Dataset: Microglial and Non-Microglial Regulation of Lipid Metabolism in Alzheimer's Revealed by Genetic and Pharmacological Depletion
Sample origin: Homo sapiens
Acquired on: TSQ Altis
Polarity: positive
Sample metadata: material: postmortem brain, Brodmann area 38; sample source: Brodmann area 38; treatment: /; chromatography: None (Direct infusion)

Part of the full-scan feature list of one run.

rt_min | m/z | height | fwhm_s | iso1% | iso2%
5.37 | 903.4 | 2.6e5 | 19 | - | -
5.38 | 733.0 | 3.7e5 | 8 | - | -
5.38 | 634.6 | 3.5e5 | 14 | - | -
5.38 | 727.8 | 3.5e5 | 4 | - | -
5.38 | 698.6 | 3.3e5 | 279 | - | -
5.38 | 635.7 | 3.2e5 | 18 | - | -
5.38 | 729.2 | 2.8e5 | 10 | - | -
5.38 | 636.5 | 2.6e5 | 25 | - | -
5.40 | 779.7 | 1.0e6 | 37 | - | -
5.40 | 700.8 | 4.8e5 | 8 | 66 | -
5.40 | 801.4 | 4.3e5 | 12 | - | -
5.40 | 806.7 | 4.1e5 | 12 | - | -
5.40 | 846.2 | 3.6e5 | 10 | - | -
5.40 | 728.5 | 3.3e5 | 22 | - | -
5.40 | 684.7 | 3.1e5 | 11 | - | -
5.40 | 716.4 | 2.9e5 | 36 | - | -
5.40 | 915.3 | 2.7e5 | 10 | - | -
5.41 | 830.7 | 7.2e5 | 10 | - | -
5.41 | 827.7 | 3.4e5 | 15 | - | -
5.41 | 717.8 | 3.2e5 | 18 | - | -
5.41 | 961.7 | 3.1e5 | 55 | 85 | -
5.41 | 928.6 | 3.0e5 | 276 | - | -
5.42 | 618.6 | 5.4e5 | 5 | - | -
5.42 | 711.2 | 4.1e5 | 8 | - | -
5.42 | 829.9 | 3.5e5 | 26 | - | -
5.42 | 746.8 | 3.4e5 | 8 | - | -
5.42 | 916.9 | 2.6e5 | 21 | - | -
5.44 | 669.4 | 7.2e5 | 14 | - | -
5.44 | 724.1 | 5.9e5 | 8 | - | -
5.44 | 675.4 | 3.8e5 | 65 | - | -
5.44 | 668.5 | 3.7e5 | 12 | - | -
5.44 | 605.6 | 3.2e5 | 27 | - | -
5.44 | 634.2 | 3.0e5 | 4 | - | -
5.45 | 827.9 | 3.7e5 | 5 | - | -
5.45 | 923.5 | 3.5e5 | 274 | 68 | -
5.45 | 613.7 | 3.3e5 | 10 | - | -
5.45 | 658.5 | 2.6e5 | 27 | - | -
5.45 | 678.6 | 2.6e5 | 25 | - | -
5.46 | 706.4 | 3.5e5 | 272 | - | -
5.46 | 688.8 | 3.4e5 | 19 | - | -
5.46 | 934.7 | 2.9e5 | 14 | - | -
5.46 | 718.2 | 2.7e5 | 11 | - | -
5.48 | 642.1 | 3.5e5 | 15 | - | -
5.48 | 984.9 | 3.5e5 | 6 | - | -
5.48 | 983.8 | 3.3e5 | 11 | - | -
5.48 | 641.3 | 3.2e5 | 32 | - | -
5.48 | 722.0 | 2.9e5 | 7 | - | -
5.48 | 705.5 | 2.8e5 | 19 | - | -
5.48 | 744.4 | 2.8e5 | 17 | - | -
5.48 | 887.1 | 2.6e5 | 10 | 84 | -
5.49 | 778.3 | 5.1e5 | 5 | - | -
5.49 | 655.2 | 3.2e5 | 30 | - | -
5.49 | 703.5 | 3.2e5 | 14 | - | -
5.49 | 831.4 | 3.2e5 | 12 | - | -
5.49 | 721.3 | 2.8e5 | 8 | - | -
5.49 | 993.6 | 2.8e5 | 36 | 80 | -
5.49 | 929.1 | 2.8e5 | 7 | - | -
5.50 | 750.0 | 3.4e5 | 13 | - | -
5.50 | 647.1 | 3.3e5 | 34 | - | -
5.50 | 892.6 | 2.8e5 | 10 | - | -
5.50 | 866.9 | 2.6e5 | 13 | - | -
5.52 | 803.8 | 4.7e5 | 7 | - | -
5.52 | 674.1 | 3.7e5 | 26 | - | -
5.52 | 852.6 | 3.5e5 | 27 | - | -
5.52 | 979.8 | 3.1e5 | 16 | - | -
5.52 | 649.0 | 3.1e5 | 18 | - | -
5.52 | 899.4 | 2.6e5 | 8 | - | -
5.53 | 723.5 | 9.3e5 | 281 | - | -
5.53 | 980.7 | 3.2e5 | 14 | - | -
5.54 | 722.5 | 8.1e5 | 42 | - | -
5.54 | 669.8 | 5.0e5 | 6 | - | -
5.54 | 674.8 | 3.4e5 | 10 | - | -
5.54 | 676.7 | 2.7e5 | 12 | - | -
5.54 | 882.7 | 2.7e5 | 14 | - | -
5.56 | 717.5 | 5.2e5 | 9 | - | -
5.56 | 882.2 | 4.1e5 | 5 | - | -
5.56 | 630.5 | 3.1e5 | 10 | - | -
5.57 | 913.6 | 4.4e5 | 17 | - | -
5.57 | 921.6 | 4.2e5 | 8 | - | -
5.57 | 772.4 | 3.5e5 | 6 | - | -
5.57 | 720.6 | 3.1e5 | 34 | - | -
5.57 | 897.3 | 2.7e5 | 8 | - | -
5.58 | 887.5 | 4.4e5 | 16 | - | -
5.58 | 902.8 | 3.0e5 | 47 | - | -
5.60 | 649.5 | 5.9e5 | 6 | - | -
5.60 | 917.7 | 3.9e5 | 9 | - | -
5.60 | 650.9 | 3.8e5 | 3 | - | -
5.60 | 860.8 | 3.2e5 | 13 | - | -
5.60 | 868.2 | 3.0e5 | 10 | - | -
5.60 | 648.5 | 3.0e5 | 7 | - | -
5.60 | 714.6 | 2.8e5 | 31 | - | -
5.60 | 912.5 | 2.6e5 | 10 | - | -
5.61 | 777.7 | 5.3e5 | 9 | - | -
5.61 | 861.5 | 3.4e5 | 23 | - | -
5.61 | 858.3 | 3.1e5 | 12 | - | -
5.61 | 657.3 | 2.6e5 | 9 | - | -
5.61 | 875.8 | 2.6e5 | 25 | - | -
5.62 | 622.4 | 4.4e5 | 4 | - | -
5.62 | 941.6 | 4.1e5 | 16 | 94 | -
5.62 | 704.3 | 3.6e5 | 29 | - | -
